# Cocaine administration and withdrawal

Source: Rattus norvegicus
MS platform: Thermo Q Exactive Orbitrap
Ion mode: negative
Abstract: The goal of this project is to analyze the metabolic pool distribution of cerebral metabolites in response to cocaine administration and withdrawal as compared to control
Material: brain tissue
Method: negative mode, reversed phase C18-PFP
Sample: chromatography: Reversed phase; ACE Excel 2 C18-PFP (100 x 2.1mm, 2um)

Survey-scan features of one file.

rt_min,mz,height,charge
1.78,390.1,1.5e4,1
1.78,684.2,9.3e3,1
1.78,190.0,7.4e3,-
1.78,977.0,7.1e3,1
1.78,202.1,3.3e4,1
1.78,609.3,2.8e4,1
1.78,900.0,2.6e4,1
1.78,130.1,1.8e4,-
1.78,458.2,1.1e4,1
1.78,593.3,9.4e3,1
1.78,705.0,8.5e3,-
1.78,916.1,8.2e3,1
1.78,334.2,6.1e3,-
1.78,623.1,5.9e3,1
1.78,922.0,5.9e3,1
1.78,201.3,5.8e3,-
1.78,923.9,5.8e3,-
1.78,604.2,5.6e3,-
1.79,366.3,6.5e3,1
1.80,281.2,3.0e4,1
1.80,368.2,8.3e3,-
1.81,213.2,6.6e3,-
1.82,243.1,3.8e4,1
1.82,153.1,1.6e4,1
1.82,484.0,1.4e4,-
1.82,489.1,1.4e4,-
1.82,652.9,9.2e3,1
1.82,265.1,7.8e3,-
1.82,428.3,5.7e3,-
1.83,364.2,3.2e4,-
1.83,443.2,6.8e3,-
1.84,341.1,1.7e4,1
1.84,355.1,9.3e3,-
1.84,386.1,6.8e3,-
1.84,692.2,6.2e3,1
1.85,270.1,1.3e4,-
1.85,541.2,8.8e3,-
1.85,304.2,8.0e3,-
1.85,202.1,7.1e3,-
1.85,257.1,6.8e3,-
1.85,704.9,2.2e4,1
1.85,374.1,1.3e4,-
1.86,192.1,5.9e3,-
1.87,356.0,1.6e4,-
1.87,530.3,1.3e4,-
1.87,284.9,1.3e4,-
1.87,241.1,1.3e4,-
1.88,488.2,1.8e4,-
1.88,125.1,7.1e3,-
1.88,650.2,6.8e3,-
1.88,349.2,6.4e3,-
1.88,526.2,3.2e4,1
1.88,332.2,2.2e4,-
1.88,253.1,1.8e4,-
1.88,414.2,1.5e4,-
1.88,686.4,9.7e3,1
1.88,333.2,9.4e3,-
1.88,529.3,8.5e3,-
1.88,283.2,8.3e3,-
1.88,551.2,7.3e3,-
1.88,256.2,7.2e3,-
1.88,521.3,6.9e3,-
1.88,284.2,6.7e3,-
1.88,520.3,5.7e3,-
1.88,648.1,5.7e3,-
1.89,218.0,3.1e4,-
1.89,715.2,3.0e4,-
1.89,331.1,2.8e4,-
1.89,337.1,2.6e4,1
1.89,308.2,2.6e4,-
1.89,344.4,2.1e4,-
1.89,315.2,1.6e4,-
1.89,596.3,1.6e4,1
1.89,387.4,1.5e4,-
1.89,367.3,1.5e4,-
1.89,540.5,1.3e4,-
1.89,894.5,1.2e4,1
1.89,292.1,1.1e4,-
1.89,239.1,9.2e3,-
1.89,542.3,8.0e3,-
1.89,231.2,7.6e3,-
1.89,736.4,7.5e3,-
1.89,415.2,7.2e3,-
1.89,560.3,7.0e3,-
1.89,154.1,6.8e3,-
1.89,316.2,6.4e3,-
1.89,735.3,6.1e3,-
1.89,299.1,5.9e3,-
1.89,420.3,5.9e3,-
1.90,249.1,2.2e4,1
1.90,358.2,2.1e4,-
1.90,187.1,1.4e4,1
1.90,385.3,8.9e3,-
1.90,359.1,8.9e3,1
1.90,170.2,8.6e3,-
1.90,561.2,6.6e3,-
1.90,746.4,6.5e3,-
1.90,457.2,5.7e3,-
1.91,272.0,2.1e4,-
1.91,858.7,1.5e4,-
1.91,240.2,1.3e4,-
1.91,379.2,9.3e3,-
1.91,523.2,8.3e3,1
1.91,476.2,7.2e3,-
1.91,234.1,6.6e3,-
1.91,860.8,5.7e3,-
1.92,412.9,1.0e4,-
1.92,691.2,7.5e3,-
1.92,298.2,6.7e3,-
1.92,647.1,6.1e3,-
1.92,361.2,5.8e3,-
1.92,609.3,5.7e3,-
1.92,369.2,3.7e4,1
1.92,329.0,1.8e4,1
1.92,683.1,1.8e4,1
1.92,516.3,1.4e4,1
1.92,375.2,1.3e4,-
1.92,314.3,1.0e4,-
1.92,536.2,1.0e4,-
1.92,328.3,1.0e4,-
1.92,351.2,1.0e4,-
1.92,300.2,9.5e3,-
1.92,301.2,9.4e3,-
1.92,463.2,8.6e3,-
1.92,556.2,7.5e3,-
1.92,147.1,7.0e3,-
1.92,406.2,7.0e3,-
1.92,259.1,6.6e3,-
1.92,309.3,6.4e3,-
1.92,518.2,6.3e3,-
1.92,724.2,6.2e3,-
1.92,326.1,5.9e3,-
1.93,293.1,2.3e4,1
1.93,322.1,1.6e4,1
1.93,355.1,1.3e4,-
1.93,356.1,1.0e4,-
1.93,409.3,6.3e3,-
1.93,721.4,6.0e3,1
1.93,843.3,5.7e3,-
1.93,357.2,5.6e3,-
1.95,675.3,6.5e3,-
1.95,244.2,5.9e3,-
1.95,387.1,1.9e4,1
1.95,632.1,7.7e3,-
1.95,402.1,6.5e3,-
1.96,446.0,1.3e4,-
1.96,467.2,1.2e4,-
1.96,980.4,6.3e3,-
1.96,780.0,6.3e3,-
1.97,489.1,2.5e4,1
1.97,266.0,2.2e4,1
1.97,134.1,1.1e4,-
1.97,789.3,6.4e3,1
1.97,429.1,5.9e3,-
1.97,995.4,5.9e3,-
1.98,361.1,2.1e4,1
1.98,842.3,5.6e3,-
1.98,319.1,8.9e3,-
1.98,300.2,8.9e3,-
1.98,186.2,6.2e3,-
1.98,410.2,5.6e3,-
1.99,897.1,7.5e3,-
1.99,874.9,6.8e3,1
1.99,702.2,6.3e3,1
2.00,477.2,1.2e4,-
2.00,592.2,1.0e4,1
2.00,528.2,6.3e3,1
2.01,475.1,1.7e4,1
2.02,637.2,1.2e4,-
2.02,961.5,9.4e3,-
2.02,962.3,9.4e3,-
2.02,639.3,6.4e3,-
2.02,356.2,6.2e3,-
2.03,175.0,3.0e4,-
2.03,174.1,2.7e4,-
2.03,416.1,2.6e4,1
2.03,311.1,1.4e4,-
2.03,858.1,9.7e3,-
2.04,331.1,3.5e4,1
2.04,406.3,1.1e4,1
2.04,810.3,6.7e3,-
2.04,116.1,5.9e3,-
2.05,754.1,2.4e4,1
2.05,425.2,6.2e3,-
2.05,495.0,5.9e3,1
2.05,411.2,2.8e4,1
2.05,930.0,2.1e4,1
2.05,540.3,1.8e4,1
2.05,564.0,9.4e3,1
2.05,616.2,9.2e3,1
2.05,257.2,8.6e3,-
2.05,855.6,6.7e3,-
2.05,622.2,6.0e3,-
2.06,182.0,1.9e4,-
2.06,776.3,9.1e3,-
2.06,780.1,7.5e3,-
2.06,138.1,5.6e3,-
2.07,549.2,1.9e4,1
2.07,502.1,1.6e4,-
2.07,261.1,1.3e4,-
2.07,315.2,1.1e4,1
2.07,129.0,9.6e3,-
2.07,355.0,5.8e3,-
2.08,309.1,3.8e4,1
2.08,395.2,1.2e4,-
2.08,295.1,6.9e3,-
2.08,434.1,8.8e3,1
2.08,546.9,6.1e3,-
2.09,653.0,3.6e4,1
2.09,863.9,1.2e4,1
2.09,236.1,1.1e4,-
2.09,348.0,9.7e3,-
2.09,488.2,9.7e3,-
2.09,424.1,7.4e3,-
2.10,689.8,3.0e4,1
2.10,181.1,1.5e4,-
2.10,537.1,1.4e4,-
2.10,675.2,1.3e4,1
2.10,677.2,1.2e4,-
2.10,514.4,9.6e3,-
2.10,399.1,8.2e3,-
2.10,573.7,7.0e3,-
2.10,164.1,5.9e3,-
2.11,260.1,3.0e4,-
2.11,212.0,9.7e3,-
2.11,551.2,2.0e4,-
2.11,576.2,1.5e4,1
2.11,845.0,1.1e4,1
2.11,544.4,6.9e3,-
2.11,881.9,6.0e3,-
2.11,707.1,5.6e3,-
2.12,545.0,1.8e4,1
2.12,637.3,1.4e4,-
2.12,720.1,1.2e4,-
2.12,617.1,1.1e4,-
2.12,743.3,9.3e3,-
2.12,682.3,9.2e3,-
2.12,773.2,5.6e3,-
2.13,598.1,2.2e4,1
2.13,737.3,1.7e4,1
2.13,735.2,1.3e4,1
2.13,387.0,1.2e4,-
2.13,799.4,9.6e3,-
2.13,800.9,8.8e3,-
2.13,644.9,8.4e3,-
2.13,615.0,7.1e3,-
2.13,612.8,6.1e3,-
2.14,727.0,3.4e4,1
2.14,392.1,2.1e4,1
2.14,454.1,1.7e4,1
2.14,671.8,1.7e4,-
2.14,315.2,1.7e4,-
2.14,153.1,1.3e4,1
2.14,874.4,1.3e4,-
2.14,587.1,1.2e4,-
2.14,481.3,1.1e4,-
2.14,219.2,1.0e4,-
2.14,748.5,7.5e3,-
2.14,701.0,7.1e3,-
2.14,898.2,6.3e3,-
2.14,765.9,6.0e3,-
2.14,914.7,5.8e3,-
2.14,563.3,3.6e4,-
2.14,254.0,2.8e4,-
2.14,796.0,2.6e4,1
2.14,744.1,1.8e4,1
2.14,524.1,1.7e4,-
2.14,772.8,1.4e4,-
2.14,671.6,1.1e4,-
2.14,588.2,1.1e4,-
2.14,811.9,9.6e3,-
2.14,401.1,8.3e3,-
2.14,762.2,6.1e3,-
2.14,656.8,5.9e3,-
2.15,648.4,3.6e4,1
2.15,439.3,3.1e4,1
2.15,253.1,2.6e4,-
2.15,596.2,1.4e4,-
2.15,438.3,1.4e4,-
2.15,626.4,1.3e4,-
2.15,858.2,1.3e4,-
2.15,605.0,9.5e3,-
2.15,297.2,9.1e3,-
2.15,603.1,9.0e3,-
2.15,664.2,7.6e3,-
2.15,775.1,7.2e3,-
2.15,625.5,7.2e3,-
2.15,624.0,7.1e3,-
2.15,463.1,7.0e3,-
2.15,394.3,6.7e3,-
2.15,615.9,6.5e3,-
2.15,807.1,6.4e3,1
2.15,306.2,5.9e3,-
2.16,643.3,3.3e4,-
2.16,473.1,2.7e4,-
2.16,573.1,2.6e4,-
2.16,415.4,2.6e4,-
2.16,732.1,2.5e4,1
2.16,854.3,2.1e4,-
2.16,275.1,1.9e4,1
2.16,474.2,1.6e4,-
2.16,849.2,1.4e4,-
2.16,206.2,1.4e4,-
2.16,309.2,1.2e4,-
2.16,330.1,1.2e4,-
2.16,604.1,1.2e4,-
2.16,162.1,1.0e4,-
2.16,231.0,1.0e4,-
2.16,853.3,9.6e3,-
2.16,335.2,9.6e3,-
2.16,571.5,9.5e3,-
2.16,851.4,9.5e3,-
2.16,496.3,9.1e3,-
2.16,558.3,8.3e3,-
2.16,659.2,8.1e3,-
2.16,592.2,8.0e3,-
2.16,314.3,7.9e3,-
2.16,729.1,7.8e3,-
2.16,278.2,7.3e3,-
2.16,235.2,6.7e3,-
2.16,398.2,6.4e3,-
2.16,485.3,5.8e3,-
2.16,522.2,5.6e3,-
2.16,761.2,5.6e3,-
2.16,486.2,5.5e3,-
2.16,569.9,3.7e4,-
2.16,638.2,3.1e4,1
2.16,434.2,2.8e4,1
2.16,568.2,1.8e4,-
2.16,433.2,1.1e4,-
2.16,559.2,9.8e3,-
2.16,654.4,9.2e3,-
2.16,593.3,8.7e3,-
2.16,717.1,8.3e3,-
2.16,585.3,8.1e3,-
2.16,467.1,7.6e3,-
2.16,583.1,6.4e3,-
2.16,871.5,6.2e3,-
2.16,676.2,5.5e3,-
2.17,355.1,2.6e4,-
2.17,340.2,2.1e4,1
2.17,562.2,1.4e4,-
2.17,845.3,1.3e4,-
2.17,302.1,1.2e4,-
2.17,883.9,1.2e4,-
2.17,249.0,1.1e4,-
2.17,561.2,1.0e4,-
2.17,642.1,9.7e3,-
2.17,589.4,8.7e3,-
2.17,641.0,8.6e3,-
2.17,718.0,8.4e3,-
2.17,548.2,8.2e3,-
2.17,631.9,8.1e3,-
2.17,475.2,8.0e3,-
2.17,373.3,7.9e3,-
2.17,863.3,7.5e3,1
2.17,572.3,7.4e3,-
2.17,116.1,7.3e3,-
2.17,525.2,7.2e3,-
2.17,387.3,7.2e3,-
2.17,449.3,7.2e3,-
2.17,720.0,6.7e3,-
2.17,512.1,6.7e3,-
2.17,267.1,6.5e3,-
2.17,646.2,6.0e3,1
2.17,403.2,6.0e3,-
2.17,517.5,6.0e3,-
2.17,251.2,5.8e3,-
2.17,678.3,5.6e3,-
2.17,374.1,2.8e4,1
2.17,551.2,2.6e4,1
2.17,301.0,2.0e4,-
2.17,445.2,1.9e4,1
2.17,610.5,1.8e4,1
2.17,655.3,1.7e4,1
2.17,339.4,1.5e4,-
2.17,444.2,1.4e4,-
2.17,349.2,1.3e4,-
2.17,630.2,1.3e4,-
2.17,721.2,1.2e4,-
2.17,699.0,1.1e4,-
2.17,376.2,1.1e4,-
2.17,443.4,1.1e4,-
2.17,281.2,9.8e3,-
2.17,384.1,9.5e3,-
2.17,388.2,9.1e3,-
2.17,667.2,7.7e3,-
2.17,497.3,7.5e3,-
2.17,528.1,7.1e3,-
2.17,680.2,7.0e3,-
2.17,673.2,6.9e3,-
2.17,495.2,6.4e3,-
2.17,192.2,6.2e3,-
2.17,336.1,6.2e3,-
2.17,692.1,6.1e3,-
2.17,511.1,6.1e3,-
2.17,344.2,5.9e3,-
2.17,770.2,5.7e3,1
2.17,822.3,5.6e3,1
2.17,239.1,5.6e3,-
